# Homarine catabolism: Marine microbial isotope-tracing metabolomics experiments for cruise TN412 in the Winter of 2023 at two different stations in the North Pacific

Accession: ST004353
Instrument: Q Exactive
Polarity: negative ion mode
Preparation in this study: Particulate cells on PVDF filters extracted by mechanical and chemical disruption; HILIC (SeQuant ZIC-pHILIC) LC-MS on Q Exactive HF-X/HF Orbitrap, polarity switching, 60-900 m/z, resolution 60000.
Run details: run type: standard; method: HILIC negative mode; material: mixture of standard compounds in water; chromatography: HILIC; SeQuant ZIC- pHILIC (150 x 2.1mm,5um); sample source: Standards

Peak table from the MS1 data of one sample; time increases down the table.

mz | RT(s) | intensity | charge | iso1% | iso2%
64.005 | 331 | 9.8e4 | - | - | -
185.046 | 331 | 8.0e4 | - | - | -
143.082 | 331 | 7.1e4 | - | - | -
110.037 | 331 | 7.1e4 | - | - | -
228.100 | 331 | 6.8e4 | - | - | -
120.043 | 331 | 6.8e4 | - | - | -
195.067 | 332 | 5.5e4 | - | - | -
125.054 | 335 | 6.5e4 | - | - | -
87.044 | 336 | 4.0e5 | - | - | -
316.739 | 336 | 1.1e5 | - | - | -
147.075 | 336 | 5.3e4 | - | - | -
211.882 | 336 | 5.0e4 | - | - | -
380.714 | 336 | 4.0e5 | - | - | -
92.032 | 336 | 2.6e5 | - | - | -
63.999 | 336 | 9.2e4 | - | - | -
218.068 | 336 | 7.6e4 | - | - | -
253.121 | 336 | 7.3e4 | - | - | -
199.170 | 336 | 6.9e4 | - | - | -
83.037 | 336 | 5.7e4 | - | - | -
188.905 | 339 | 2.8e5 | - | - | -
61.027 | 339 | 8.4e4 | - | - | -
117.020 | 341 | 2.0e5 | - | - | -
93.008 | 342 | 5.1e5 | - | - | -
89.013 | 342 | 4.7e5 | - | - | -
135.055 | 342 | 3.8e5 | - | - | -
123.067 | 342 | 3.7e5 | - | - | -
200.094 | 342 | 3.1e5 | - | - | -
158.046 | 342 | 3.0e5 | - | - | -
184.062 | 342 | 2.8e5 | - | - | -
174.067 | 342 | 2.5e5 | - | - | -
94.029 | 342 | 2.3e5 | - | - | -
201.078 | 342 | 2.2e5 | - | - | -
188.057 | 342 | 2.0e5 | - | - | -
196.062 | 342 | 2.0e5 | - | - | -
109.051 | 342 | 1.9e5 | - | - | -
117.045 | 342 | 1.8e5 | - | - | -
147.030 | 342 | 1.7e5 | - | - | -
155.035 | 342 | 1.7e5 | - | - | -
200.057 | 342 | 1.3e5 | - | - | -
176.094 | 342 | 1.3e5 | - | - | -
108.032 | 342 | 1.2e5 | - | - | -
66.017 | 342 | 1.1e5 | - | - | -
119.043 | 342 | 1.1e5 | - | - | -
182.047 | 342 | 1.1e5 | - | - | -
266.116 | 342 | 9.4e4 | - | - | -
187.081 | 342 | 9.3e4 | - | - | -
282.111 | 342 | 9.1e4 | - | - | -
177.041 | 342 | 8.6e4 | - | - | -
96.032 | 342 | 8.5e4 | - | - | -
174.042 | 342 | 7.9e4 | - | - | -
139.070 | 342 | 7.6e4 | - | - | -
168.077 | 342 | 7.6e4 | - | - | -
192.077 | 342 | 7.4e4 | - | - | -
240.089 | 342 | 7.3e4 | - | - | -
112.998 | 342 | 6.2e4 | - | - | -
206.068 | 342 | 6.1e4 | - | - | -
217.073 | 342 | 5.7e4 | - | - | -
106.060 | 342 | 5.6e4 | - | - | -
217.109 | 342 | 5.3e4 | - | - | -
238.085 | 342 | 5.1e4 | - | - | -
244.120 | 342 | 5.1e4 | - | - | -
227.105 | 343 | 1.4e5 | - | - | -
158.035 | 343 | 1.1e5 | - | - | -
226.110 | 343 | 8.2e4 | - | - | -
190.062 | 343 | 7.7e4 | - | - | -
105.032 | 343 | 7.5e4 | - | - | -
269.116 | 343 | 7.4e4 | - | - | -
188.082 | 343 | 7.4e4 | - | - | -
220.084 | 343 | 6.0e4 | - | - | -
137.059 | 343 | 5.3e4 | - | - | -
278.116 | 343 | 5.3e4 | - | - | -
73.016 | 344 | 1.8e5 | - | - | -
67.029 | 345 | 5.2e5 | - | - | -
135.067 | 345 | 4.9e5 | - | - | -
119.060 | 345 | 4.7e5 | - | - | -
69.008 | 345 | 4.4e5 | - | - | -
173.046 | 345 | 3.8e5 | - | - | -
133.040 | 345 | 3.2e5 | - | - | -
104.024 | 345 | 3.0e5 | - | - | -
107.037 | 345 | 3.0e5 | - | - | -
183.067 | 345 | 2.8e5 | - | - | -
164.082 | 345 | 2.7e5 | - | - | -
84.019 | 345 | 2.5e5 | - | - | -
95.060 | 345 | 2.4e5 | - | - | -
203.093 | 345 | 2.2e5 | - | - | -
115.029 | 345 | 2.0e5 | - | - | -
127.050 | 345 | 1.9e5 | - | - | -
137.071 | 345 | 1.5e5 | - | - | -
218.105 | 345 | 1.5e5 | - | - | -
170.047 | 345 | 1.0e5 | - | - | -
141.066 | 345 | 1.0e5 | - | - | -
68.024 | 345 | 9.9e4 | - | - | -
175.098 | 345 | 9.4e4 | - | - | -
251.105 | 345 | 8.8e4 | - | - | -
97.051 | 345 | 8.6e4 | - | - | -
137.082 | 345 | 8.6e4 | - | - | -
85.003 | 345 | 8.4e4 | - | - | -
162.030 | 345 | 7.8e4 | - | - | -
141.030 | 345 | 7.4e4 | - | - | -
203.057 | 345 | 7.2e4 | - | - | -
178.081 | 345 | 7.1e4 | - | - | -
202.109 | 345 | 6.6e4 | - | - | -
270.111 | 345 | 6.1e4 | - | - | -
144.043 | 345 | 6.0e4 | - | - | -
153.066 | 345 | 5.6e4 | - | - | -
123.038 | 345 | 5.4e4 | - | - | -
189.041 | 345 | 5.0e4 | - | - | -
121.040 | 346 | 5.3e5 | - | - | -
174.078 | 346 | 3.6e5 | - | - | -
185.083 | 346 | 3.2e5 | - | - | -
213.089 | 346 | 3.0e5 | - | - | -
216.089 | 346 | 2.9e5 | - | - | -
79.029 | 346 | 2.8e5 | - | - | -
225.089 | 346 | 2.6e5 | - | - | -
98.035 | 346 | 2.5e5 | - | - | -
137.035 | 346 | 2.5e5 | - | - | -
122.071 | 346 | 2.4e5 | - | - | -
142.040 | 346 | 2.2e5 | - | - | -
143.035 | 346 | 1.8e5 | - | - | -
149.082 | 346 | 1.8e5 | - | - | -
255.100 | 346 | 1.5e5 | - | - | -
229.084 | 346 | 1.4e5 | - | - | -
189.089 | 346 | 1.2e5 | - | - | -
129.045 | 346 | 1.1e5 | - | - | -
164.057 | 346 | 1.0e5 | - | - | -
179.093 | 346 | 1.0e5 | - | - | -
123.030 | 346 | 9.2e4 | - | - | -
226.073 | 346 | 8.0e4 | - | - | -
148.087 | 346 | 7.8e4 | - | - | -
149.035 | 346 | 7.5e4 | - | - | -
231.100 | 346 | 6.4e4 | - | - | -
174.086 | 346 | 6.1e4 | - | - | -
215.069 | 346 | 6.0e4 | - | - | -
240.100 | 346 | 6.0e4 | - | - | -
212.018 | 347 | 5.3e4 | - | - | -
135.944 | 348 | 2.0e5 | - | - | -
99.055 | 348 | 9.8e4 | - | - | -
61.986 | 348 | 6.4e4 | - | - | -
129.031 | 348 | 5.3e4 | - | - | -
219.088 | 348 | 6.1e4 | - | - | -
61.017 | 350 | 3.4e5 | - | - | -
111.038 | 350 | 7.4e4 | - | - | -
132.030 | 350 | 5.3e4 | - | - | -
181.051 | 351 | 6.3e4 | - | - | -
160.087 | 353 | 8.3e4 | - | - | -
176.065 | 353 | 7.6e4 | - | - | -
135.075 | 353 | 6.4e4 | - | - | -
87.008 | 353 | 6.1e4 | - | - | -
232.120 | 353 | 5.6e4 | - | - | -
250.085 | 353 | 5.1e4 | - | - | -
199.098 | 354 | 6.7e4 | - | - | -
63.999 | 354 | 6.5e4 | - | - | -
151.070 | 355 | 1.0e5 | - | - | -
93.019 | 355 | 7.5e4 | - | - | -
188.094 | 356 | 2.7e5 | - | - | -
176.082 | 356 | 1.9e5 | - | - | -
159.030 | 356 | 1.4e5 | - | - | -
152.082 | 356 | 1.4e5 | - | - | -
115.050 | 356 | 1.4e5 | - | - | -
116.034 | 356 | 1.2e5 | - | - | -
126.030 | 356 | 1.2e5 | - | - | -
154.061 | 356 | 1.1e5 | - | - | -
137.054 | 356 | 1.1e5 | - | - | -
135.019 | 356 | 1.0e5 | - | - | -
96.019 | 356 | 1.0e5 | - | - | -
107.060 | 356 | 1.0e5 | - | - | -
162.030 | 356 | 9.6e4 | - | - | -
92.013 | 356 | 9.1e4 | - | - | -
174.086 | 356 | 7.9e4 | - | - | -
125.054 | 356 | 7.6e4 | - | - | -
239.140 | 356 | 6.6e4 | - | - | -
112.998 | 356 | 6.5e4 | - | - | -
173.066 | 356 | 6.4e4 | - | - | -
137.059 | 356 | 6.4e4 | - | - | -
241.121 | 356 | 5.8e4 | - | - | -
84.021 | 356 | 5.1e4 | - | - | -
141.030 | 356 | 5.1e4 | - | - | -
162.959 | 357 | 1.5e5 | - | - | -
294.904 | 357 | 7.2e4 | - | - | -
164.065 | 358 | 1.2e5 | - | - | -
188.082 | 358 | 8.4e4 | - | - | -
148.087 | 358 | 8.1e4 | - | - | -
219.088 | 358 | 7.1e4 | - | - | -
199.081 | 358 | 6.8e4 | - | - | -
278.116 | 358 | 6.3e4 | - | - | -
222.078 | 358 | 6.0e4 | - | - | -
238.084 | 358 | 5.5e4 | - | - | -
121.029 | 358 | 5.1e4 | - | - | -
191.093 | 358 | 2.4e5 | - | - | -
165.077 | 359 | 3.2e5 | - | - | -
230.105 | 359 | 1.6e5 | - | - | -
149.071 | 359 | 8.8e4 | - | - | -
253.085 | 359 | 6.4e4 | - | - | -
153.030 | 359 | 6.2e4 | - | - | -
132.029 | 359 | 5.4e4 | - | - | -
176.057 | 360 | 1.4e5 | - | - | -
187.073 | 360 | 1.4e5 | - | - | -
139.062 | 360 | 1.1e5 | - | - | -
61.027 | 360 | 9.7e4 | - | - | -
135.038 | 360 | 9.5e4 | - | - | -
